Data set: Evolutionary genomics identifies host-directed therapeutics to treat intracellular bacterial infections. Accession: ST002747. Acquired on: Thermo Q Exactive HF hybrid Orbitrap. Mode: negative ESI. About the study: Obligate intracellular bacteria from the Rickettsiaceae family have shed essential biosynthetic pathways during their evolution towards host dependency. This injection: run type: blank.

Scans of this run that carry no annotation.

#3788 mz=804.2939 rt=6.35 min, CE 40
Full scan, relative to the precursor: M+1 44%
[
59.012; 32%
130.885; 34%
169.089; 32%
275.187; 44%
281.247; 47%
301.768; 69%
301.807; 100%
464.871; 37%
]

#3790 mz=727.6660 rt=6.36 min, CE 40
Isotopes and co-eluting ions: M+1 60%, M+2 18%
[
98.072; 5%
110.032; 5%
125.894; 5%
197.154; 6%
301.790; 10%
327.754; 6%
343.660; 5%
395.389; 100%
]

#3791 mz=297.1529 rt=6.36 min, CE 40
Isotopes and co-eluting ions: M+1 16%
[
62.076; 4%
97.891; 5%
132.084; 5%
183.011; 53%
240.868; 5%
297.153; 100%
]

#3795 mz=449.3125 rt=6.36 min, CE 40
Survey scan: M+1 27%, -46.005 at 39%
[
69.897; 64%
69.991; 58%
83.104; 61%
101.136; 63%
218.756; 74%
223.024; 65%
288.325; 73%
301.786; 100%
]

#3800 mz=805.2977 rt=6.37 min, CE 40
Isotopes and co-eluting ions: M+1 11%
[
89.311; 28%
117.050; 25%
244.405; 23%
301.763; 46%
301.805; 100%
]

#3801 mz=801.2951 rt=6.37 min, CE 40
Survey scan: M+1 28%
[
61.987; 78%
125.907; 59%
139.879; 52%
200.142; 57%
237.996; 57%
301.795; 100%
431.005; 54%
481.394; 63%
760.214; 60%
]

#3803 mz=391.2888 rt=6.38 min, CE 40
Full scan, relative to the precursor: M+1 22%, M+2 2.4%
[
59.013; 100%
301.785; 1%
331.266; 1%
]

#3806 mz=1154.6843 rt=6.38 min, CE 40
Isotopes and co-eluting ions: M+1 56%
[
183.110; 7%
203.983; 6%
247.958; 7%
301.790; 13%
339.029; 6%
395.389; 100%
477.968; 7%
625.951; 7%
749.510; 7%
]

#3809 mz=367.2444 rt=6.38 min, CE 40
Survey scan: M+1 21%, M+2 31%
[
202.989; 91%
301.787; 100%
304.055; 65%
350.651; 67%
]

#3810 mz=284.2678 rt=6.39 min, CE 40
[
127.039; 3%
178.834; 4%
181.205; 3%
182.806; 3%
284.268; 100%
]

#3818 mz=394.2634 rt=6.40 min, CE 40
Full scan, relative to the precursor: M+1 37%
[
59.013; 29%
61.987; 100%
65.905; 13%
243.844; 13%
301.775; 14%
301.810; 15%
]

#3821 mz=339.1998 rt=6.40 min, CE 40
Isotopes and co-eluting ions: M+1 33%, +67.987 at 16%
[
183.012; 40%
211.762; 4%
233.773; 4%
273.741; 5%
301.778; 16%
339.200; 100%
]

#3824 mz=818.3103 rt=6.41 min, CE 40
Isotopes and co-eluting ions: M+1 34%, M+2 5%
[
59.013; 100%
69.056; 3%
73.998; 3%
86.022; 3%
301.801; 7%
]

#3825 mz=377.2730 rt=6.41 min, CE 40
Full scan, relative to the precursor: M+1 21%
[
57.325; 19%
72.788; 18%
92.066; 20%
301.784; 100%
304.714; 22%
]

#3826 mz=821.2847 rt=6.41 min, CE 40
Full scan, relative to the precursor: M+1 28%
[
61.987; 100%
187.209; 6%
229.235; 10%
301.787; 18%
632.077; 7%
640.416; 8%
]

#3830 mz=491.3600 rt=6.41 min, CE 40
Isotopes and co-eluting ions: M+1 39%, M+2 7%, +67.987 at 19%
[
142.876; 25%
301.797; 100%
349.195; 26%
395.390; 56%
]

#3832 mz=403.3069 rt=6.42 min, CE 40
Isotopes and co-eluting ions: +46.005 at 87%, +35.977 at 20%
[
58.583; 66%
62.549; 81%
62.867; 78%
104.237; 84%
133.049; 72%
264.456; 90%
281.626; 81%
403.308; 100%
]

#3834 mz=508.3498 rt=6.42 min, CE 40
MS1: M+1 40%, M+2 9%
[
56.075; 13%
61.987; 100%
71.881; 15%
301.788; 73%
329.835; 16%
]

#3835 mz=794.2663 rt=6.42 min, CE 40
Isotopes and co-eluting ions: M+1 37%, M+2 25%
[
148.134; 68%
250.178; 67%
301.795; 100%
409.659; 82%
413.008; 70%
421.311; 69%
539.439; 66%
651.515; 69%
]

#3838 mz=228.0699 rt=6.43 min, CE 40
[
71.014; 9%
92.049; 22%
141.000; 30%
151.847; 9%
156.012; 89%
228.070; 100%
]

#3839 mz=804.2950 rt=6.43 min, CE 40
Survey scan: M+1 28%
[
69.935; 96%
91.983; 77%
95.068; 81%
107.945; 82%
269.264; 81%
283.055; 78%
331.105; 79%
352.712; 84%
616.823; 88%
626.712; 100%
]

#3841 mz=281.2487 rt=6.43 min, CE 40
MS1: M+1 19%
[
102.985; 1%
281.249; 100%
]

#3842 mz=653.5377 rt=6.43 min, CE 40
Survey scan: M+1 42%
[
56.344; 23%
59.013; 97%
63.266; 22%
66.112; 21%
85.522; 23%
131.454; 20%
131.910; 21%
138.501; 24%
301.789; 100%
308.530; 24%
]

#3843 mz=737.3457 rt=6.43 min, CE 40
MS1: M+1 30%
[
61.987; 100%
177.835; 14%
224.251; 16%
367.359; 22%
556.325; 14%
712.264; 18%
]

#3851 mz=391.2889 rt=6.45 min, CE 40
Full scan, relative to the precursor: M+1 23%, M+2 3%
[
59.013; 100%
82.033; 1%
200.930; 1%
301.776; 2%
331.267; 2%
]

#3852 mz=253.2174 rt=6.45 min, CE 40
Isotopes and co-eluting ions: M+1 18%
[
139.973; 1%
253.217; 100%
]

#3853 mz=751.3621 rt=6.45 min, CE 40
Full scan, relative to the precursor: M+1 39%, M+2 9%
[
61.987; 100%
137.142; 15%
142.016; 12%
301.785; 13%
476.279; 13%
551.443; 13%
601.129; 12%
]

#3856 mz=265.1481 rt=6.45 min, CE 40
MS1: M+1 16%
[
64.983; 5%
68.946; 4%
96.959; 93%
265.148; 100%
]

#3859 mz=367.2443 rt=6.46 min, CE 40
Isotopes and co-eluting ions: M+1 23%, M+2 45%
[
77.515; 87%
179.602; 100%
189.448; 87%
]

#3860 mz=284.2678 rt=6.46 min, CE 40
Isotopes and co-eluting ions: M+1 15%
[
122.995; 5%
124.958; 4%
162.054; 5%
167.039; 4%
284.268; 100%
]

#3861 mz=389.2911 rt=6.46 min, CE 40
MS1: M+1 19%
[
59.013; 100%
79.011; 34%
126.123; 31%
301.799; 39%
386.232; 38%
]

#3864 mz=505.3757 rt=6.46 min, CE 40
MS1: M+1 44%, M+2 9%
[
59.013; 100%
107.917; 7%
113.966; 6%
301.787; 15%
336.108; 7%
436.190; 8%
499.578; 8%
]

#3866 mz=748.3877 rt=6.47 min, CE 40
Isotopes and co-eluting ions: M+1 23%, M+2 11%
[
59.013; 100%
61.987; 68%
130.044; 22%
264.057; 19%
272.166; 26%
301.780; 31%
386.016; 25%
]

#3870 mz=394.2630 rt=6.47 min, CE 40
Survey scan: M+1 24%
[
61.987; 100%
169.914; 14%
180.909; 13%
301.778; 56%
]

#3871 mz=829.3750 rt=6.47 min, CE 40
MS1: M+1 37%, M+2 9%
[
61.987; 100%
68.966; 9%
105.921; 10%
140.890; 9%
180.794; 10%
205.995; 9%
301.802; 15%
420.275; 11%
716.188; 10%
]

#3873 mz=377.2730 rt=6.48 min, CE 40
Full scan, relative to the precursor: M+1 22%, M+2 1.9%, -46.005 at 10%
[
55.050; 18%
57.416; 20%
61.092; 21%
301.792; 100%
]

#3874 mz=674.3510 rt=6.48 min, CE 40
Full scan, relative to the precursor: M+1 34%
[
77.912; 15%
105.996; 25%
138.132; 16%
189.876; 17%
301.795; 35%
327.786; 16%
355.400; 16%
367.359; 100%
485.911; 18%
]

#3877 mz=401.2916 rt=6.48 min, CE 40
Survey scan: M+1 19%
[
52.952; 84%
90.660; 91%
106.242; 92%
147.708; 79%
189.777; 92%
311.232; 100%
331.592; 100%
]

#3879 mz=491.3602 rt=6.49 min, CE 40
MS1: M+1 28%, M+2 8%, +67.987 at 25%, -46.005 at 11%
[
57.093; 34%
70.215; 32%
166.754; 31%
207.454; 45%
245.793; 36%
301.778; 100%
301.818; 56%
]

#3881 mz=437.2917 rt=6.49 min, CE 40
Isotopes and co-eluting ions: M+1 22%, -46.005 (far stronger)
[
52.589; 53%
59.012; 100%
62.840; 54%
88.257; 49%
101.999; 52%
108.160; 46%
232.018; 58%
247.546; 53%
]

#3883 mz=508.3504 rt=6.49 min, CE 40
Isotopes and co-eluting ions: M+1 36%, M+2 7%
[
61.987; 100%
63.897; 19%
75.084; 16%
301.778; 38%
301.817; 22%
]

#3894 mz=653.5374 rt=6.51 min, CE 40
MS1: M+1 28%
[
59.013; 100%
151.070; 23%
160.999; 24%
232.011; 25%
248.021; 25%
282.712; 25%
301.791; 44%
362.234; 29%
457.846; 26%
]

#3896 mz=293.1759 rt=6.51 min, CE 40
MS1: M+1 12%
[
96.959; 33%
136.089; 30%
192.116; 24%
193.158; 65%
220.146; 41%
221.154; 100%
236.105; 71%
249.187; 23%
274.882; 11%
293.178; 58%
]

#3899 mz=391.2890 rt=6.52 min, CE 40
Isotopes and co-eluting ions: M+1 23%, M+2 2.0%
[
59.013; 100%
75.107; 1%
301.804; 2%
331.269; 3%
]

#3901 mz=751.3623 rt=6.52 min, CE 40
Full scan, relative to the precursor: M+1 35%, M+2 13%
[
61.987; 100%
69.387; 10%
72.479; 12%
167.125; 11%
206.440; 12%
301.803; 13%
]

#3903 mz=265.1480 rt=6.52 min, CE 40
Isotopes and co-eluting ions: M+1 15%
[
62.745; 5%
64.724; 5%
67.213; 6%
96.959; 100%
176.790; 6%
265.148; 96%
]

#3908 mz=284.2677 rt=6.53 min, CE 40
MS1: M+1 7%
[
125.796; 4%
153.633; 5%
170.612; 5%
273.588; 5%
284.268; 100%
]

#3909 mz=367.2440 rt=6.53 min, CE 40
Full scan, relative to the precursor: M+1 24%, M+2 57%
[
144.842; 50%
174.991; 44%
301.778; 100%
]

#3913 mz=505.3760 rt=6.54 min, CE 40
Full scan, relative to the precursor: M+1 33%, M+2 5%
[
59.012; 100%
94.919; 7%
117.068; 7%
254.985; 7%
301.799; 14%
414.056; 7%
445.356; 7%
]

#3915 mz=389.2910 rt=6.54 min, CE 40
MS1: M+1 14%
[
52.286; 34%
56.749; 26%
57.377; 29%
59.013; 100%
62.840; 28%
248.083; 28%
301.798; 40%
]

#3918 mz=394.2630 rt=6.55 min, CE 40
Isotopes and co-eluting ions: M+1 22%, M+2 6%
[
61.987; 100%
70.999; 15%
236.239; 16%
301.781; 27%
327.797; 19%
]

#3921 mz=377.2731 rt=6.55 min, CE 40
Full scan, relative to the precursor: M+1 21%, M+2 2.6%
[
51.045; 52%
51.941; 41%
301.796; 100%
323.017; 50%
349.870; 51%
]

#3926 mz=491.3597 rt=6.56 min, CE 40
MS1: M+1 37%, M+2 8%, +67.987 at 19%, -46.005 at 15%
[
51.040; 43%
143.075; 45%
153.106; 44%
301.774; 100%
372.698; 45%
]

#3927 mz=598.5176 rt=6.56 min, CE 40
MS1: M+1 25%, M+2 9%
[
61.987; 100%
83.284; 10%
86.030; 12%
106.694; 11%
197.520; 14%
301.785; 20%
]

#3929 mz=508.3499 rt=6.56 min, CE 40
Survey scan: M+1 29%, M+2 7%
[
61.984; 19%
61.987; 100%
301.779; 37%
307.023; 20%
323.197; 19%
440.409; 24%
]

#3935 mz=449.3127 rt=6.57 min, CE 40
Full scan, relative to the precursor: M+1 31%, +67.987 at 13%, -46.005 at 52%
[
57.387; 78%
82.376; 83%
94.997; 91%
116.682; 72%
301.778; 100%
336.882; 95%
]

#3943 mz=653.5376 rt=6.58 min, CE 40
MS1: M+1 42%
[
57.716; 19%
59.012; 100%
88.156; 20%
94.207; 20%
171.464; 20%
301.790; 33%
]

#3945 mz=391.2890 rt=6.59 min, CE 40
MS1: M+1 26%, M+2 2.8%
[
59.013; 100%
110.099; 1%
125.846; 1%
301.787; 2%
331.269; 2%
361.062; 1%
]

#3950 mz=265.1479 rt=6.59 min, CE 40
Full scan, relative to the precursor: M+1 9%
[
50.044; 5%
96.959; 100%
155.911; 6%
187.168; 5%
265.148; 86%
]

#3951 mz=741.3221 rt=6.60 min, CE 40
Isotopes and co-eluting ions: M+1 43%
[
61.987; 100%
108.892; 11%
127.118; 11%
134.956; 10%
213.189; 12%
233.734; 12%
261.814; 11%
301.783; 15%
308.905; 11%
]
